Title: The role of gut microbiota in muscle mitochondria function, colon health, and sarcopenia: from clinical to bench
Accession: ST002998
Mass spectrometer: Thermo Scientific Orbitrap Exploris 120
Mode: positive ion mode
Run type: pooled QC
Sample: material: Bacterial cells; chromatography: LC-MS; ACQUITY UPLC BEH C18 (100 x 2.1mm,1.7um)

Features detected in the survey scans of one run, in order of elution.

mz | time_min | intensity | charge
479.2 | 3.58 | 8.6e5 | 1
612.3 | 3.58 | 6.8e5 | -
460.2 | 3.58 | 6.7e5 | -
316.1 | 3.58 | 5.8e5 | -
603.3 | 3.58 | 5.3e5 | -
519.3 | 3.58 | 5.2e5 | 1
870.4 | 3.58 | 4.9e5 | -
307.1 | 3.58 | 4.9e5 | -
1044.1 | 3.58 | 4.5e5 | -
303.1 | 3.58 | 4.3e5 | -
604.3 | 3.59 | 6.7e6 | 1
341.1 | 3.59 | 4.7e6 | -
385.2 | 3.59 | 2.8e6 | -
513.3 | 3.59 | 2.4e6 | -
301.1 | 3.59 | 2.0e6 | -
626.3 | 3.59 | 1.5e6 | 1
576.3 | 3.59 | 1.4e6 | -
780.5 | 3.59 | 1.0e6 | 1
727.3 | 3.59 | 9.9e5 | 1
656.4 | 3.59 | 7.9e5 | 1
670.3 | 3.59 | 6.3e5 | 1
554.3 | 3.59 | 6.3e5 | -
257.2 | 3.59 | 5.9e5 | -
801.4 | 3.59 | 5.8e5 | -
818.4 | 3.59 | 5.7e5 | 1
551.3 | 3.59 | 5.7e5 | -
759.4 | 3.59 | 4.5e5 | 1
886.5 | 3.59 | 4.4e5 | -
566.3 | 3.60 | 3.4e6 | 1
266.1 | 3.60 | 3.3e6 | 1
628.3 | 3.60 | 2.8e6 | 1
394.2 | 3.60 | 2.6e6 | -
650.3 | 3.60 | 2.4e6 | 1
149.0 | 3.60 | 2.3e6 | -
210.0 | 3.60 | 2.2e6 | -
279.1 | 3.60 | 1.8e6 | -
196.1 | 3.60 | 1.8e6 | -
204.1 | 3.60 | 1.8e6 | -
610.3 | 3.60 | 1.6e6 | 1
75.0 | 3.60 | 1.6e6 | -
372.2 | 3.60 | 1.6e6 | -
278.2 | 3.60 | 1.5e6 | -
588.3 | 3.60 | 1.2e6 | -
74.0 | 3.60 | 1.2e6 | -
544.3 | 3.60 | 7.4e5 | -
468.3 | 3.60 | 5.5e5 | -
818.9 | 3.60 | 5.4e5 | -
993.5 | 3.60 | 4.6e5 | -
781.4 | 3.60 | 4.5e5 | -
247.1 | 3.61 | 6.3e6 | -
365.1 | 3.61 | 2.7e6 | -
903.4 | 3.61 | 1.1e6 | 1
903.9 | 3.61 | 1.1e6 | -
893.1 | 3.61 | 9.1e5 | -
311.1 | 3.61 | 8.4e5 | 1
892.4 | 3.61 | 7.4e5 | 1
892.9 | 3.61 | 5.9e5 | 1
900.5 | 3.61 | 5.1e5 | -
315.1 | 3.61 | 4.7e5 | -
284.1 | 3.62 | 5.7e6 | 1
635.3 | 3.62 | 3.1e6 | 1
305.1 | 3.62 | 3.0e6 | 1
348.2 | 3.62 | 3.0e6 | 1
678.3 | 3.62 | 2.0e6 | -
327.1 | 3.62 | 1.8e6 | -
362.2 | 3.62 | 1.4e6 | -
309.1 | 3.62 | 1.4e6 | -
416.2 | 3.62 | 1.2e6 | -
723.7 | 3.62 | 1.2e6 | -
674.3 | 3.62 | 1.2e6 | 1
613.3 | 3.62 | 1.1e6 | -
220.1 | 3.62 | 1.1e6 | -
252.1 | 3.62 | 1.1e6 | -
438.2 | 3.62 | 9.4e5 | -
724.0 | 3.62 | 8.9e5 | -
547.3 | 3.62 | 8.9e5 | 1
331.1 | 3.62 | 7.8e5 | -
1085.0 | 3.62 | 7.5e5 | 1
370.2 | 3.62 | 7.0e5 | -
302.1 | 3.62 | 6.8e5 | -
803.9 | 3.62 | 6.1e5 | -
892.8 | 3.62 | 5.8e5 | 1
700.3 | 3.62 | 5.7e5 | -
696.3 | 3.62 | 5.6e5 | -
225.1 | 3.62 | 5.5e5 | -
360.2 | 3.62 | 4.9e5 | -
242.1 | 3.62 | 4.8e5 | -
291.1 | 3.62 | 4.8e5 | -
885.5 | 3.62 | 4.7e5 | -
814.9 | 3.62 | 4.6e5 | -
614.3 | 3.63 | 4.2e6 | 1
331.2 | 3.63 | 3.4e6 | -
777.4 | 3.63 | 3.3e6 | 1
358.2 | 3.63 | 2.6e6 | -
853.4 | 3.63 | 1.9e6 | 1
429.2 | 3.63 | 1.7e6 | -
226.1 | 3.63 | 1.6e6 | -
211.1 | 3.63 | 1.5e6 | -
451.2 | 3.63 | 1.5e6 | -
496.8 | 3.63 | 1.3e6 | -
310.2 | 3.63 | 1.2e6 | -
180.1 | 3.63 | 1.0e6 | -
723.4 | 3.63 | 9.3e5 | 1
148.0 | 3.63 | 9.0e5 | -
459.2 | 3.63 | 6.8e5 | -
885.8 | 3.63 | 6.7e5 | -
1084.5 | 3.63 | 6.6e5 | 1
528.3 | 3.63 | 6.4e5 | 1
886.1 | 3.63 | 5.9e5 | -
804.4 | 3.63 | 5.4e5 | -
1013.5 | 3.63 | 4.9e5 | 1
300.2 | 3.63 | 4.5e5 | -
753.4 | 3.64 | 6.6e6 | 1
775.4 | 3.64 | 4.9e6 | 1
521.2 | 3.64 | 2.2e6 | 1
578.3 | 3.64 | 1.6e6 | 1
499.2 | 3.64 | 1.2e6 | -
876.4 | 3.64 | 1.1e6 | -
556.3 | 3.64 | 8.2e5 | -
787.4 | 3.64 | 8.2e5 | 1
421.2 | 3.64 | 7.8e5 | -
412.2 | 3.64 | 7.2e5 | -
297.1 | 3.64 | 5.2e5 | -
469.2 | 3.64 | 5.1e5 | -
212.1 | 3.64 | 4.7e5 | -
315.2 | 3.65 | 1.2e6 | -
156.1 | 3.65 | 9.8e5 | -
798.4 | 3.65 | 6.1e5 | -
787.9 | 3.65 | 6.0e5 | -
802.4 | 3.65 | 4.3e5 | -
253.1 | 3.67 | 6.4e6 | -
361.2 | 3.67 | 2.6e6 | -
147.1 | 3.67 | 2.6e6 | -
587.3 | 3.67 | 2.3e6 | -
558.3 | 3.67 | 1.7e6 | -
488.3 | 3.67 | 1.7e6 | -
931.4 | 3.67 | 1.4e6 | -
493.2 | 3.67 | 1.4e6 | -
549.3 | 3.67 | 1.3e6 | 1
130.1 | 3.67 | 8.7e5 | -
658.4 | 3.67 | 8.5e5 | -
502.3 | 3.67 | 7.5e5 | -
506.3 | 3.67 | 7.4e5 | -
244.6 | 3.67 | 7.3e5 | -
573.1 | 3.67 | 7.1e5 | -
714.4 | 3.67 | 6.4e5 | -
335.1 | 3.67 | 6.3e5 | -
634.3 | 3.67 | 6.1e5 | -
798.9 | 3.67 | 4.8e5 | -
87.0 | 3.68 | 7.0e6 | -
229.1 | 3.68 | 6.5e6 | -
86.1 | 3.68 | 5.0e6 | -
701.3 | 3.68 | 4.4e6 | 1
664.3 | 3.68 | 3.8e6 | 1
345.2 | 3.68 | 2.8e6 | -
88.0 | 3.68 | 2.2e6 | -
317.2 | 3.68 | 2.2e6 | -
582.3 | 3.68 | 2.1e6 | 1
552.3 | 3.68 | 2.1e6 | 1
183.1 | 3.68 | 1.6e6 | -
414.3 | 3.68 | 1.4e6 | -
264.1 | 3.68 | 1.1e6 | -
550.1 | 3.68 | 1.1e6 | -
454.3 | 3.68 | 9.4e5 | -
170.1 | 3.68 | 9.2e5 | -
177.0 | 3.68 | 9.0e5 | -
155.0 | 3.68 | 7.5e5 | -
75.5 | 3.68 | 6.4e5 | -
424.2 | 3.68 | 5.1e5 | -
642.3 | 3.69 | 6.2e6 | 1
269.1 | 3.69 | 2.6e6 | -
313.1 | 3.69 | 2.4e6 | -
997.5 | 3.69 | 1.4e6 | 1
486.2 | 3.69 | 1.0e6 | -
600.2 | 3.69 | 1.0e6 | -
241.1 | 3.69 | 8.8e5 | -
285.1 | 3.69 | 5.9e5 | -
318.1 | 3.70 | 5.2e6 | -
182.1 | 3.70 | 5.1e6 | -
571.3 | 3.70 | 3.1e6 | 1
567.2 | 3.70 | 2.9e6 | -
375.2 | 3.70 | 2.2e6 | 1
187.1 | 3.70 | 2.0e6 | -
178.1 | 3.70 | 2.0e6 | -
411.2 | 3.70 | 1.6e6 | -
593.3 | 3.70 | 1.4e6 | 1
409.2 | 3.70 | 1.2e6 | -
622.3 | 3.70 | 9.6e5 | -
205.1 | 3.70 | 7.6e5 | -
542.3 | 3.70 | 7.3e5 | -
258.1 | 3.70 | 7.3e5 | -
267.1 | 3.70 | 7.2e5 | -
311.1 | 3.70 | 6.5e5 | -
622.8 | 3.70 | 6.4e5 | -
338.2 | 3.70 | 5.9e5 | -
357.2 | 3.71 | 5.4e6 | -
168.1 | 3.71 | 4.8e6 | -
855.5 | 3.71 | 2.6e6 | 1
398.2 | 3.71 | 1.8e6 | 1
597.3 | 3.71 | 1.7e6 | 1
545.2 | 3.71 | 1.7e6 | 1
415.2 | 3.71 | 1.3e6 | -
877.4 | 3.71 | 1.1e6 | 1
690.3 | 3.71 | 9.1e5 | -
774.4 | 3.71 | 6.8e5 | -
417.2 | 3.71 | 6.5e5 | -
648.3 | 3.71 | 6.0e5 | 1
884.5 | 3.71 | 5.8e5 | -
834.4 | 3.71 | 5.6e5 | -
293.1 | 3.71 | 4.3e5 | -
146.1 | 3.72 | 6.7e6 | -
516.2 | 3.72 | 4.5e6 | 1
423.2 | 3.72 | 2.5e6 | -
243.1 | 3.72 | 2.5e6 | -
835.4 | 3.72 | 2.3e6 | 1
231.1 | 3.72 | 2.2e6 | 1
485.2 | 3.72 | 1.7e6 | -
507.2 | 3.72 | 1.6e6 | -
218.1 | 3.72 | 1.3e6 | -
661.3 | 3.72 | 1.3e6 | 1
401.2 | 3.72 | 9.6e5 | -
366.2 | 3.72 | 9.5e5 | -
286.2 | 3.72 | 8.7e5 | -
268.2 | 3.72 | 8.3e5 | -
626.3 | 3.72 | 7.5e5 | -
691.0 | 3.72 | 7.0e5 | -
1035.0 | 3.72 | 6.9e5 | 1
633.3 | 3.72 | 6.5e5 | -
228.2 | 3.72 | 5.5e5 | -
683.3 | 3.72 | 5.2e5 | -
833.9 | 3.72 | 5.2e5 | 1
589.3 | 3.72 | 5.0e5 | -
491.2 | 3.73 | 3.6e6 | 1
570.3 | 3.73 | 2.8e6 | -
301.1 | 3.73 | 2.2e6 | -
925.6 | 3.73 | 1.8e6 | -
472.2 | 3.73 | 1.6e6 | -
592.3 | 3.73 | 1.5e6 | -
613.1 | 3.73 | 1.3e6 | -
690.7 | 3.73 | 1.3e6 | 1
112.1 | 3.73 | 1.1e6 | -
650.4 | 3.73 | 7.8e5 | -
1035.5 | 3.73 | 7.6e5 | 1
513.2 | 3.73 | 7.3e5 | -
445.2 | 3.73 | 6.0e5 | -
225.1 | 3.73 | 5.7e5 | -
435.2 | 3.73 | 5.4e5 | -
760.4 | 3.73 | 5.2e5 | 1
387.2 | 3.73 | 5.0e5 | -
650.9 | 3.73 | 4.4e5 | -
428.3 | 3.74 | 5.3e6 | 1
173.1 | 3.74 | 3.0e6 | -
190.1 | 3.74 | 2.6e6 | 1
676.8 | 3.74 | 2.3e6 | 1
677.3 | 3.74 | 1.9e6 | -
388.2 | 3.74 | 1.8e6 | -
282.1 | 3.74 | 1.8e6 | -
230.1 | 3.74 | 1.8e6 | -
568.3 | 3.74 | 1.4e6 | 1
227.1 | 3.74 | 1.3e6 | -
373.2 | 3.74 | 1.1e6 | -
346.2 | 3.74 | 9.4e5 | -
245.1 | 3.74 | 7.2e5 | -
519.2 | 3.74 | 6.5e5 | -
432.2 | 3.74 | 6.5e5 | -
339.1 | 3.74 | 5.4e5 | -
557.3 | 3.74 | 5.3e5 | -
410.2 | 3.74 | 4.4e5 | -
724.3 | 3.75 | 3.6e6 | 1
869.4 | 3.75 | 3.1e6 | 1
402.2 | 3.75 | 1.2e6 | -
691.4 | 3.75 | 9.8e5 | 1
223.6 | 3.75 | 8.8e5 | -
864.4 | 3.75 | 6.6e5 | -
283.0 | 3.75 | 6.0e5 | -
847.4 | 3.75 | 5.4e5 | -
468.2 | 3.75 | 5.1e5 | -
328.1 | 3.77 | 2.4e6 | -
83.2 | 3.77 | 1.7e6 | -
590.1 | 3.77 | 1.6e6 | -
330.1 | 3.77 | 1.5e6 | -
215.1 | 3.77 | 1.1e6 | -
556.3 | 3.77 | 8.4e5 | -
278.2 | 3.77 | 8.3e5 | -
374.7 | 3.77 | 7.2e5 | -
83.3 | 3.77 | 5.6e5 | -
632.8 | 3.77 | 5.3e5 | -
421.2 | 3.77 | 5.0e5 | -
522.2 | 3.77 | 5.0e5 | -
321.1 | 3.78 | 5.1e6 | -
552.2 | 3.78 | 3.8e6 | 1
624.2 | 3.78 | 2.2e6 | 1
574.2 | 3.78 | 1.2e6 | -
463.2 | 3.78 | 1.2e6 | -
548.2 | 3.78 | 8.7e5 | -
659.3 | 3.79 | 1.1e6 | -
613.3 | 3.79 | 8.0e5 | 1
734.9 | 3.79 | 6.3e5 | -
735.4 | 3.79 | 5.7e5 | -
703.3 | 3.79 | 5.7e5 | -
416.3 | 3.79 | 4.8e5 | -
601.3 | 3.80 | 6.3e6 | 1
104.1 | 3.80 | 4.6e6 | -
698.3 | 3.80 | 3.3e6 | 1
296.1 | 3.80 | 3.0e6 | -
334.2 | 3.80 | 2.8e6 | 1
622.2 | 3.80 | 1.7e6 | 1
537.2 | 3.80 | 1.1e6 | -
885.4 | 3.80 | 1.0e6 | 1
679.7 | 3.80 | 9.7e5 | 1
184.1 | 3.80 | 8.0e5 | -
125.0 | 3.80 | 7.7e5 | -
641.8 | 3.81 | 6.9e6 | 1
642.3 | 3.81 | 4.7e6 | 1
358.2 | 3.81 | 1.9e6 | -
645.3 | 3.81 | 1.3e6 | -
680.0 | 3.81 | 1.2e6 | -
471.2 | 3.81 | 1.2e6 | -
145.0 | 3.81 | 9.6e5 | -
269.0 | 3.81 | 9.5e5 | -
555.3 | 3.81 | 8.0e5 | -
369.1 | 3.81 | 4.7e5 | -
504.2 | 3.81 | 4.4e5 | -
189.1 | 3.82 | 4.9e6 | -
159.1 | 3.82 | 4.2e6 | -
1019.5 | 3.82 | 3.8e6 | 1
1019.0 | 3.82 | 3.0e6 | 1
499.3 | 3.82 | 2.8e6 | 1
543.3 | 3.82 | 2.4e6 | 1
926.5 | 3.82 | 1.4e6 | 1
403.2 | 3.82 | 1.2e6 | 1
926.0 | 3.82 | 1.1e6 | 1
444.3 | 3.82 | 9.8e5 | -
547.3 | 3.82 | 9.2e5 | -
299.0 | 3.82 | 7.6e5 | -
620.3 | 3.82 | 6.8e5 | 1
85.0 | 3.82 | 5.7e5 | -
163.1 | 3.82 | 5.5e5 | -
576.3 | 3.82 | 5.0e5 | -
1030.0 | 3.82 | 4.7e5 | -
325.1 | 3.83 | 5.9e6 | 1
347.2 | 3.83 | 5.5e6 | -
317.2 | 3.83 | 3.9e6 | -
718.4 | 3.83 | 3.5e6 | -
384.2 | 3.83 | 2.3e6 | -
507.2 | 3.83 | 2.1e6 | 1
436.2 | 3.83 | 2.0e6 | -
600.2 | 3.83 | 1.0e6 | -
302.2 | 3.83 | 9.2e5 | -
570.3 | 3.83 | 8.7e5 | -
443.7 | 3.83 | 8.7e5 | -
488.3 | 3.83 | 8.3e5 | -
458.2 | 3.83 | 8.0e5 | -
381.1 | 3.83 | 7.9e5 | -
647.3 | 3.83 | 6.9e5 | -
474.3 | 3.83 | 6.1e5 | -
551.2 | 3.83 | 5.7e5 | -
729.4 | 3.83 | 5.1e5 | -
636.4 | 3.83 | 5.0e5 | -
671.3 | 3.83 | 4.7e5 | -
270.2 | 3.84 | 4.8e6 | -
342.1 | 3.84 | 2.0e6 | -
767.4 | 3.84 | 1.8e6 | 1
435.2 | 3.84 | 1.7e6 | -
198.1 | 3.84 | 1.7e6 | -
707.2 | 3.84 | 1.6e6 | 1
804.4 | 3.84 | 1.5e6 | 1
1056.6 | 3.84 | 8.6e5 | -
837.4 | 3.84 | 7.3e5 | -
370.2 | 3.84 | 7.1e5 | -
780.5 | 3.84 | 7.1e5 | 1
592.3 | 3.84 | 6.9e5 | -
714.3 | 3.84 | 5.4e5 | -
618.4 | 3.84 | 4.6e5 | -
234.1 | 3.85 | 5.0e6 | -
489.2 | 3.85 | 4.6e6 | -
630.3 | 3.85 | 4.3e6 | 1
490.2 | 3.85 | 3.1e6 | 1
303.2 | 3.85 | 3.0e6 | -
304.2 | 3.85 | 3.0e6 | -
450.3 | 3.85 | 2.9e6 | 1
331.2 | 3.85 | 2.5e6 | -
406.1 | 3.85 | 2.0e6 | -
409.2 | 3.85 | 2.0e6 | -
203.1 | 3.85 | 1.9e6 | 1
475.2 | 3.85 | 1.3e6 | -
310.2 | 3.85 | 1.2e6 | -
503.2 | 3.85 | 9.8e5 | -
457.3 | 3.85 | 9.6e5 | -
391.2 | 3.85 | 9.5e5 | -
238.0 | 3.85 | 9.3e5 | -
652.3 | 3.85 | 7.7e5 | -
595.3 | 3.85 | 7.7e5 | -
687.4 | 3.85 | 7.3e5 | -
972.4 | 3.85 | 7.2e5 | -
698.8 | 3.85 | 6.1e5 | -
898.5 | 3.85 | 6.0e5 | -
687.8 | 3.85 | 4.8e5 | -
535.8 | 3.85 | 4.6e5 | -
307.1 | 3.85 | 4.4e5 | -
